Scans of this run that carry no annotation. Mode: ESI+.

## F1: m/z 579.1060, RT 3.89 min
MZ = [209.0552, 213.0576, 220.0160, 231.0372, 232.0443, 233.0527, 235.0394, 275.0633, 303.0579, 515.1082]
ab = [131, 269, 88, 697, 141, 411, 1000, 79, 241, 331]

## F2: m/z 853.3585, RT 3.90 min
MZ = [293.1352, 423.2005, 429.1860, 430.1895, 431.1660, 432.1700, 445.1820, 446.1855, 463.1925, 486.2088]
ab = [177, 45, 31, 26, 478, 75, 1000, 165, 82, 98]

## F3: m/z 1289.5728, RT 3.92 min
MZ = [293.1351, 445.1817, 446.1851, 463.1922, 486.2082, 867.3726]
ab = [153, 1000, 103, 85, 100, 40]

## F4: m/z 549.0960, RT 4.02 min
MZ = [165.0542, 247.0595, 249.0754, 291.0945, 319.0893, 327.0943, 409.0907, 441.1169, 483.1360, 549.0963]
ab = [260, 586, 112, 101, 228, 210, 137, 192, 184, 1000]

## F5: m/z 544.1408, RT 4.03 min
MZ = [134.0963, 155.0447, 219.0761, 231.0140, 248.0785, 265.0814, 279.0973, 283.0918, 297.1073, 298.1094]
ab = [43, 80, 97, 100, 138, 53, 86, 44, 1000, 70]

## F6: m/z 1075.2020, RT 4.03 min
MZ = [163.0475, 219.0370, 220.0437, 262.0705, 291.0943, 319.0890, 327.0942, 483.1359, 549.0959, 550.0988]
ab = [33, 39, 24, 24, 56, 118, 101, 106, 1000, 130]

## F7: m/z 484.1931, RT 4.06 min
MZ = [443.1663, 444.1696, 461.1772, 484.1933]
ab = [1000, 150, 38, 139]

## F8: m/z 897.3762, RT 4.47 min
MZ = [134.0961, 138.0522, 202.0469, 345.1197, 346.1230, 363.1303, 460.1828, 461.1860]
ab = [39, 26, 192, 203, 20, 136, 1000, 137]

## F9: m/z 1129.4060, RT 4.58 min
MZ = [379.1204, 397.1309, 423.1103, 441.1207, 442.1235, 459.1315, 464.1361, 482.1475, 584.1785, 585.1816]
ab = [78, 92, 362, 558, 56, 165, 48, 65, 1000, 126]

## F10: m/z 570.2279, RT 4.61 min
MZ = [138.0526, 313.0671, 408.1784, 409.1607, 425.1558, 426.1546, 427.1712, 428.1745, 524.2296, 570.2285]
ab = [8, 13, 9, 69, 11, 36, 316, 37, 9, 1000]

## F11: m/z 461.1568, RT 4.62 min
MZ = [58.0653, 199.1438, 202.0470, 302.1495, 312.1699, 415.2329, 420.1308, 421.1338, 425.2674, 438.1411]
ab = [144, 66, 71, 67, 139, 180, 1000, 149, 112, 67]

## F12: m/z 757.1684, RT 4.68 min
MZ = [132.0441, 139.0387, 160.0389, 178.0495, 269.0472, 275.0811, 303.0757, 304.0816, 321.0860, 411.0999]
ab = [189, 373, 101, 224, 255, 99, 1000, 252, 139, 157]

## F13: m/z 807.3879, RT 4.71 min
MZ = [153.0542, 275.1272, 395.2079, 413.1936, 414.1967, 417.1870, 418.1903, 435.1982, 454.2204, 458.2136]
ab = [40, 25, 57, 587, 93, 1000, 151, 22, 65, 99]

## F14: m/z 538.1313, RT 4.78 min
MZ = [132.0441, 160.0388, 161.0469, 178.0496, 293.0916, 303.0757, 304.0836, 322.0940, 364.1048, 424.1250]
ab = [325, 175, 167, 638, 262, 743, 1000, 201, 394, 186]

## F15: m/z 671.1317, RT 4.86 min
MZ = [132.0441, 151.0363, 178.0495, 185.0240, 291.0756, 319.0706, 320.0764, 551.0908, 611.1107, 671.1328]
ab = [195, 447, 251, 817, 235, 1000, 258, 370, 724, 482]

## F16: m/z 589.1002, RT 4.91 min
MZ = [215.0334, 243.0282, 245.0439, 247.0595, 259.0595, 273.0388, 275.0545, 287.0544, 288.0615, 303.0488]
ab = [266, 276, 446, 299, 1000, 274, 387, 523, 268, 420]

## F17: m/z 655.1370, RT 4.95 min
MZ = [151.0363, 185.0240, 287.0544, 303.0761, 304.0810, 487.0921, 488.0987, 535.0967, 595.1166, 655.1371]
ab = [473, 1000, 222, 818, 159, 483, 178, 258, 594, 576]

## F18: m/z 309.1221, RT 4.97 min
MZ = [91.0540, 95.0854, 109.1010, 118.0649, 123.1165, 132.0441, 163.0863, 178.0496, 264.1013, 292.0961]
ab = [690, 180, 131, 1000, 179, 181, 316, 209, 192, 344]

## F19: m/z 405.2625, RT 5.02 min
MZ = [67.0542, 81.0697, 95.0853, 109.1010, 121.1009, 153.0543, 319.2259, 369.2415, 387.2528, 405.2674]
ab = [495, 704, 675, 615, 333, 1000, 426, 340, 564, 501]

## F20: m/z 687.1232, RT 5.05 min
MZ = [132.0442, 150.0547, 160.0390, 176.0340, 178.0497, 292.0835, 293.0912, 320.0783, 321.0860, 381.1071]
ab = [568, 248, 151, 139, 655, 162, 346, 392, 1000, 308]

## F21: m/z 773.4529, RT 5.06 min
MZ = [153.0543, 397.1974, 398.2005, 399.2039, 438.2234, 439.2272, 743.4401, 745.4551, 755.4395, 773.4497]
ab = [28, 428, 540, 282, 29, 40, 25, 58, 68, 1000]

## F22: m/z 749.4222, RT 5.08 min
MZ = [119.0852, 153.0542, 187.1477, 205.1582, 217.1581, 247.1321, 339.1944, 357.2050, 375.2153, 376.2187]
ab = [46, 641, 71, 128, 52, 49, 31, 133, 1000, 156]

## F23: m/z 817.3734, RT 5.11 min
MZ = [397.1973, 398.2004, 415.2081, 438.2239, 443.1663, 444.1697, 484.1931]
ab = [1000, 133, 24, 103, 236, 33, 35]

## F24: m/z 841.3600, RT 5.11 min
MZ = [121.0646, 153.0543, 163.0749, 275.1272, 421.1846, 422.1880]
ab = [26, 180, 27, 137, 1000, 135]

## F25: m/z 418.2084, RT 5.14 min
MZ = [120.0442, 253.1518, 254.1551, 281.1281, 418.2091]
ab = [333, 1000, 204, 60, 737]

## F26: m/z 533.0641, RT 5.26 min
MZ = [142.0262, 181.0607, 201.0268, 202.0345, 209.0554, 231.0371, 248.0399, 303.0573, 327.0944, 533.0651]
ab = [968, 46, 72, 92, 50, 53, 38, 43, 33, 1000]

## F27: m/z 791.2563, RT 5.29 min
MZ = [105.0334, 148.0754, 233.0704, 249.0653, 310.1091, 311.1170, 337.0949, 339.1119, 340.1151, 396.1332]
ab = [281, 93, 85, 149, 80, 267, 55, 1000, 146, 303]

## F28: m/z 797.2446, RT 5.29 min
MZ = [132.0806, 339.1120, 361.0938, 362.0966, 380.1386, 396.1337, 402.1202, 403.1236, 418.1157, 420.1308]
ab = [33, 104, 272, 35, 74, 36, 1000, 149, 47, 52]

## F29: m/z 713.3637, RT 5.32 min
MZ = [177.0880, 207.0984, 261.1065, 337.1585, 338.1609, 369.1846, 413.2107, 651.3276, 652.3299, 683.3528]
ab = [95, 102, 68, 1000, 81, 475, 93, 817, 146, 224]

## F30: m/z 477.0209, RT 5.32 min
MZ = [132.0441, 160.0389, 178.0495, 292.0836, 293.0912, 320.0783, 321.0858, 380.0993, 381.1069, 382.1103]
ab = [218, 154, 195, 104, 199, 301, 502, 141, 1000, 134]

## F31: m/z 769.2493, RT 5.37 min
MZ = [153.0543, 249.0653, 348.1697, 349.1730, 368.1381, 382.1538, 390.1202, 402.1202, 403.1237, 421.1847]
ab = [94, 270, 441, 128, 126, 173, 451, 1000, 165, 325]

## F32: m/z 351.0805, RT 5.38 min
MZ = [232.0750, 303.0752, 305.1064, 306.1134, 307.1219, 321.1012, 322.1088, 323.1167, 324.1201, 333.1012]
ab = [72, 45, 253, 129, 311, 41, 50, 1000, 99, 220]

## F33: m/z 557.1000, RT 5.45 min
MZ = [156.0416, 198.0522, 199.0583, 230.0783, 303.0758, 391.1255, 435.1196, 477.1259, 478.1335, 479.1366]
ab = [85, 921, 100, 298, 77, 277, 64, 102, 1000, 147]

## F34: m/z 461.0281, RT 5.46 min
MZ = [132.0441, 160.0389, 178.0495, 304.0835, 305.0912, 306.0946, 320.0779, 321.0818, 364.1044, 365.1120]
ab = [147, 310, 242, 334, 1000, 101, 77, 67, 87, 234]

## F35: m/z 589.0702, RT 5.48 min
MZ = [217.0491, 231.0283, 247.0595, 259.0595, 275.0544, 313.0335, 403.0889, 463.1100, 464.1129, 571.0862]
ab = [122, 265, 521, 977, 114, 165, 299, 1000, 120, 89]

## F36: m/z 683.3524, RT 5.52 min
MZ = [337.1585, 338.1612, 369.1846, 683.3531]
ab = [1000, 78, 209, 144]

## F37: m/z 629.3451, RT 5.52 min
MZ = [177.0879, 178.0919, 207.0984, 208.1018, 253.1402, 269.1350, 283.1506, 284.1533, 301.1609, 315.1771]
ab = [943, 32, 1000, 46, 55, 43, 597, 41, 146, 32]

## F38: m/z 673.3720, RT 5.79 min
MZ = [177.0879, 178.0919, 207.0984, 208.1016, 253.1401, 269.1352, 283.1506, 284.1534, 301.1610, 377.2132]
ab = [986, 37, 1000, 46, 54, 29, 530, 35, 122, 38]

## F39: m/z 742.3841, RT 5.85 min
MZ = [95.0854, 153.0543, 191.1791, 249.0653, 343.2256, 360.2502, 361.2362, 362.2384, 382.1540, 383.1574]
ab = [46, 886, 215, 86, 64, 156, 1000, 134, 276, 40]

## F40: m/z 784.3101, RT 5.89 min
MZ = [105.0333, 106.0367, 134.0962, 238.1221, 239.1254, 249.0652, 266.1170, 267.1204, 382.1539]
ab = [1000, 37, 21, 957, 89, 56, 726, 71, 125]

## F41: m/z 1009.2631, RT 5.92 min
MZ = [105.0333, 106.0366, 238.1221, 239.1255, 266.1170, 267.1204, 319.0704, 404.2420, 593.0671, 611.0772]
ab = [980, 36, 1000, 92, 801, 83, 47, 38, 39, 94]

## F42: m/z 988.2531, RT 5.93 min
MZ = [134.0962, 249.0653, 259.0595, 275.0544, 287.0544, 323.1168, 351.1117, 382.1539, 383.1570, 511.0647]
ab = [104, 295, 45, 39, 179, 40, 54, 1000, 97, 47]

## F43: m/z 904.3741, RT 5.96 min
MZ = [67.0543, 69.0699, 81.0697, 95.0854, 109.1010, 250.2525, 262.2524, 280.2629, 281.2662, 298.2734]
ab = [31, 27, 42, 44, 24, 62, 33, 1000, 102, 105]

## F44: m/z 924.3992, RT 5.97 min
MZ = [95.0854, 252.2681, 264.2682, 270.2787, 282.2785, 300.2890, 318.2994, 319.3027]
ab = [23, 24, 28, 35, 212, 241, 1000, 82]

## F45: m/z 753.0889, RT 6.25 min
MZ = [197.0554, 232.0990, 233.1065, 284.1025, 312.0971, 326.0916, 411.1442, 412.1470, 429.1541, 493.0986]
ab = [1000, 627, 455, 74, 277, 61, 408, 69, 85, 56]

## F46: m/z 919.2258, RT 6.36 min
MZ = [105.0333, 238.1220, 260.1040, 266.1169, 288.0987, 289.1022, 407.1353, 425.1458, 689.2183, 919.2256]
ab = [480, 518, 96, 127, 1000, 96, 225, 548, 96, 256]

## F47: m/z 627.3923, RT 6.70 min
MZ = [333.1724, 334.1758, 351.1831, 352.1865, 369.1937, 374.1991, 375.2024, 392.2102, 627.3909]
ab = [446, 42, 1000, 97, 199, 363, 42, 31, 342]

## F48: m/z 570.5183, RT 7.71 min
MZ = [72.0807, 89.0596, 182.1537, 186.1486, 200.1642, 201.1675, 308.1485, 339.2495, 354.3359, 570.5189]
ab = [33, 28, 52, 46, 880, 44, 30, 57, 71, 1000]

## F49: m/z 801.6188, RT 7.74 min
MZ = [184.0730, 312.1948, 372.2159, 723.5887, 741.5978, 742.6012, 801.6185]
ab = [75, 47, 24, 23, 1000, 281, 690]

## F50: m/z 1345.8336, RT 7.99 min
MZ = [562.3559, 646.3874, 778.4640, 779.4675, 788.4846, 1116.6589, 1213.7506, 1214.7550, 1316.8230, 1345.8315]
ab = [33, 56, 67, 40, 37, 32, 48, 52, 33, 1000]

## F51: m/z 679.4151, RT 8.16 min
MZ = [86.0962, 184.0731, 219.1740, 377.1739, 412.1557, 438.1428, 465.1309, 609.2596, 637.2919, 679.4156]
ab = [33, 284, 21, 16, 41, 29, 123, 106, 40, 1000]

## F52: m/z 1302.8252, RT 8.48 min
MZ = [548.3407, 661.4232, 774.5054, 845.5413, 902.5640, 1073.6538, 1098.6847, 1200.7557, 1201.7578, 1302.8243]
ab = [21, 25, 41, 22, 30, 24, 36, 128, 49, 1000]

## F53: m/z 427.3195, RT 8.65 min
MZ = [69.0698, 81.0697, 83.0854, 95.0853, 105.0697, 161.1321, 168.1015, 194.1173, 409.3066, 427.3165]
ab = [1000, 773, 351, 221, 225, 591, 366, 277, 291, 725]

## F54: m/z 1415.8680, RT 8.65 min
MZ = [463.2877, 658.3871, 760.4529, 774.4696, 862.5214, 887.5532, 1211.7341, 1313.8038, 1314.8073, 1415.8669]
ab = [22, 31, 44, 34, 32, 33, 30, 120, 34, 1000]

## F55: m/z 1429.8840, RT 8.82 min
MZ = [477.3031, 658.3872, 760.4539, 788.4851, 862.5222, 901.5696, 1225.7518, 1327.8208, 1328.8245, 1429.8835]
ab = [23, 31, 40, 36, 34, 31, 31, 117, 36, 1000]

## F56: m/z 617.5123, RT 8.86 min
MZ = [67.0542, 69.0698, 81.0697, 83.0854, 95.0854, 109.1010, 121.1009, 261.2207, 339.2881, 617.5061]
ab = [577, 426, 835, 401, 831, 512, 442, 473, 580, 1000]

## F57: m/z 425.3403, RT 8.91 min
MZ = [69.0698, 83.0853, 95.0854, 97.1010, 109.1010, 119.0853, 145.1009, 301.2518, 407.3310, 425.3434]
ab = [1000, 718, 472, 505, 440, 616, 438, 958, 646, 929]

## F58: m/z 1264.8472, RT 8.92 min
MZ = [170.1170, 241.1540, 312.2272, 340.2218, 341.2249, 453.3057, 538.3585, 539.3617, 651.4416, 764.5241]
ab = [272, 756, 209, 1000, 70, 768, 913, 90, 300, 118]

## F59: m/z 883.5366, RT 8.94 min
MZ = [400.2049, 418.2149, 454.2521, 472.2627, 473.2667, 579.2994, 739.4236, 811.4809, 812.4835, 883.5379]
ab = [113, 115, 215, 849, 122, 233, 209, 524, 187, 1000]

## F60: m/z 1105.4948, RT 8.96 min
MZ = [334.1089, 481.1384, 508.2109, 520.2140, 568.2578, 578.2417, 596.2526, 718.2880, 719.2909, 759.3137]
ab = [163, 212, 155, 186, 158, 341, 851, 1000, 194, 275]

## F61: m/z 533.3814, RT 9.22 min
MZ = [67.0542, 81.0697, 95.0853, 145.0281, 177.0542, 178.0577, 195.0988, 251.1255, 308.2939, 533.3794]
ab = [41, 42, 45, 159, 874, 51, 100, 41, 62, 1000]

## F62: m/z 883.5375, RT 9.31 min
MZ = [400.2056, 418.2161, 454.2525, 472.2629, 473.2669, 579.2993, 739.4236, 811.4810, 812.4841, 883.5378]
ab = [124, 144, 214, 866, 145, 273, 234, 548, 201, 1000]

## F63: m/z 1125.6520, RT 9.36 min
MZ = [97.0269, 347.0939, 509.1464, 521.3074, 567.1882, 683.3582, 801.5468, 845.4099, 846.4127, 1125.6519]
ab = [20, 66, 62, 76, 56, 23, 33, 362, 77, 1000]

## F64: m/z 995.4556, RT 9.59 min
MZ = [607.2600, 608.2524, 609.2544, 626.2623, 649.2783, 650.2808]
ab = [20, 1000, 156, 22, 274, 50]

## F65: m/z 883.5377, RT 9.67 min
MZ = [400.2056, 418.2155, 454.2522, 472.2629, 473.2669, 579.2993, 739.4225, 811.4803, 812.4844, 883.5368]
ab = [141, 122, 264, 976, 156, 287, 253, 537, 224, 1000]

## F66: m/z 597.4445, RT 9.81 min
MZ = [81.0698, 95.0854, 184.1693, 192.1378, 264.1226, 282.1332, 317.2078, 319.2236, 320.2268, 597.4457]
ab = [49, 51, 49, 65, 124, 114, 141, 1000, 90, 617]

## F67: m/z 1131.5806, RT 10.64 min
MZ = [412.1559, 430.1669, 465.1303, 484.2133, 501.2141, 502.2239, 525.2407, 841.4390, 912.4926, 1131.5710]
ab = [682, 255, 231, 785, 235, 462, 334, 527, 1000, 557]

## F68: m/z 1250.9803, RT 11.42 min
MZ = [306.2784, 308.2940, 324.2888, 383.1395, 439.2020, 495.2647, 496.2679, 551.3275, 607.3895, 663.4514]
ab = [1000, 243, 289, 156, 365, 733, 103, 315, 233, 158]

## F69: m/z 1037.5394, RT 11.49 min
MZ = [416.1373, 518.2058, 529.1976, 608.2527, 649.2784, 671.3127, 689.3215, 742.3611, 760.3707, 761.3748]
ab = [116, 165, 156, 623, 150, 229, 155, 669, 1000, 177]

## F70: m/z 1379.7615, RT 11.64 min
MZ = [410.1400, 412.1560, 430.1661, 465.1295, 484.2133, 502.2239, 525.2404, 697.3107, 767.3687, 1379.7596]
ab = [98, 348, 106, 100, 303, 211, 160, 125, 112, 1000]

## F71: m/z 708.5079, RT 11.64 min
MZ = [383.1395, 439.2023, 440.2053, 495.2648, 496.2679, 551.3280, 552.3302, 607.3903, 663.4532, 664.4529]
ab = [234, 451, 133, 1000, 370, 458, 198, 383, 308, 169]

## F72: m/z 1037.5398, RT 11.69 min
MZ = [518.2064, 529.1982, 608.2521, 609.2566, 649.2783, 671.3130, 689.3188, 742.3616, 760.3707, 761.3751]
ab = [122, 136, 558, 115, 158, 181, 123, 662, 1000, 230]

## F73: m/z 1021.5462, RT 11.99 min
MZ = [123.0551, 306.2786, 307.2816, 308.2933, 608.2529, 609.2549, 626.2631, 649.2790, 650.2810, 744.3791]
ab = [25, 129, 35, 54, 1000, 176, 31, 265, 54, 44]

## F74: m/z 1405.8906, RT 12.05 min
MZ = [509.1462, 567.1877, 843.3947, 845.4091, 846.4128, 847.4239, 1123.6354, 1124.6376, 1125.6495, 1405.8865]
ab = [77, 67, 106, 137, 67, 116, 105, 80, 120, 1000]

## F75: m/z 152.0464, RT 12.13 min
MZ = [69.9934, 78.9988, 79.9965, 88.0042, 91.0084, 111.0198, 112.0175, 115.9636, 117.9590, 138.9796]
ab = [416, 666, 176, 261, 513, 1000, 235, 908, 217, 119]

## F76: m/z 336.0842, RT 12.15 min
MZ = [229.9590, 232.8702, 233.9902, 238.9955, 257.0062, 272.8653, 290.8754, 295.0583, 313.0687, 336.0844]
ab = [1000, 127, 138, 277, 105, 144, 140, 221, 383, 350]

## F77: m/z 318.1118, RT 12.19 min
MZ = [229.0738, 236.0572, 254.0688, 272.0800, 273.0832, 277.0855, 290.0907, 295.0959, 313.1060, 318.1120]
ab = [34, 38, 118, 1000, 62, 86, 303, 380, 59, 130]

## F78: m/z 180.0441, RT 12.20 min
MZ = [56.9650, 57.0701, 97.9911, 113.9635, 116.0017, 116.9717, 120.0443, 139.0176, 139.9876, 157.0569]
ab = [933, 146, 426, 120, 250, 1000, 151, 108, 774, 143]

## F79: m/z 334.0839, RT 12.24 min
MZ = [158.9736, 176.9839, 252.0304, 270.0417, 288.0522, 289.0555, 293.0576, 294.0608, 311.0681, 334.0839]
ab = [95, 53, 67, 677, 746, 50, 1000, 90, 260, 395]

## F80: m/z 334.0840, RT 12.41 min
MZ = [158.9736, 176.9841, 252.0305, 270.0418, 288.0523, 289.0555, 293.0576, 294.0609, 311.0681, 334.0840]
ab = [121, 61, 76, 762, 809, 60, 1000, 83, 270, 231]

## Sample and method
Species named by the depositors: Alternaria
Acquired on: Q Exactive
Sample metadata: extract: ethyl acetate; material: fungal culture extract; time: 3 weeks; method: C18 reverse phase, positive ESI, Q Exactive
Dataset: Chemical and Genetic Fungal Diversity
